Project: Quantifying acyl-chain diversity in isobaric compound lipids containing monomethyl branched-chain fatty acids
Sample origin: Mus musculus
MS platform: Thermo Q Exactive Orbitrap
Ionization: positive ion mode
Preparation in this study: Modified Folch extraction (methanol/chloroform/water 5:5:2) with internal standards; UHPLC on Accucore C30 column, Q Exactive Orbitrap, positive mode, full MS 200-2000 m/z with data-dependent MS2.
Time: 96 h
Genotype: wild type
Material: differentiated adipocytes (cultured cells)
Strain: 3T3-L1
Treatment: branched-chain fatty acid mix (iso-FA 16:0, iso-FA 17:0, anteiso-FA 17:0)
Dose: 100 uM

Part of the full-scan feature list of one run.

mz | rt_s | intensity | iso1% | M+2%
309.2265 | 166 | 5.8e5 | - | -
660.7985 | 166 | 5.6e5 | - | -
244.1903 | 166 | 5.5e5 | - | -
592.4188 | 166 | 4.1e5 | 84 | -
728.5088 | 166 | 3.7e5 | 110 | -
266.1722 | 166 | 2.4e5 | - | -
539.0493 | 166 | 2.3e5 | - | -
226.1798 | 167 | 1.7e6 | 14 | -
329.1925 | 167 | 1.5e6 | 11 | -
387.2344 | 167 | 7.5e5 | 16 | -
419.2605 | 167 | 7.1e5 | 19 | -
367.2683 | 167 | 6.0e5 | - | -
253.1403 | 167 | 5.2e5 | - | -
207.0986 | 167 | 4.6e5 | - | -
413.2113 | 167 | 3.9e5 | - | -
829.0795 | 167 | 3.6e5 | - | -
676.4836 | 167 | 3.5e5 | - | -
748.1909 | 167 | 3.3e5 | - | -
558.7307 | 167 | 3.3e5 | - | -
524.3213 | 167 | 3.1e5 | - | -
981.6796 | 167 | 2.6e5 | - | -
357.2239 | 167 | 2.5e5 | - | -
377.2136 | 167 | 2.2e5 | - | -
391.2294 | 168 | 6.9e5 | - | -
626.7759 | 168 | 5.7e5 | - | -
713.8341 | 168 | 3.3e5 | 131 | -
299.1820 | 168 | 3.3e5 | - | -
384.2949 | 168 | 6.6e5 | - | -
428.3212 | 168 | 4.2e5 | - | -
412.2897 | 168 | 2.6e5 | - | -
425.3101 | 168 | 2.2e5 | - | -
442.3367 | 169 | 8.8e5 | 25 | -
343.2081 | 169 | 5.2e5 | - | -
530.3892 | 169 | 3.4e5 | - | -
632.4578 | 169 | 2.8e5 | - | -
450.3571 | 169 | 2.7e5 | - | -
403.2923 | 169 | 2.4e5 | - | -
529.2766 | 169 | 2.3e5 | - | -
433.2762 | 169 | 2.3e5 | - | -
373.2188 | 170 | 1.8e6 | 18 | -
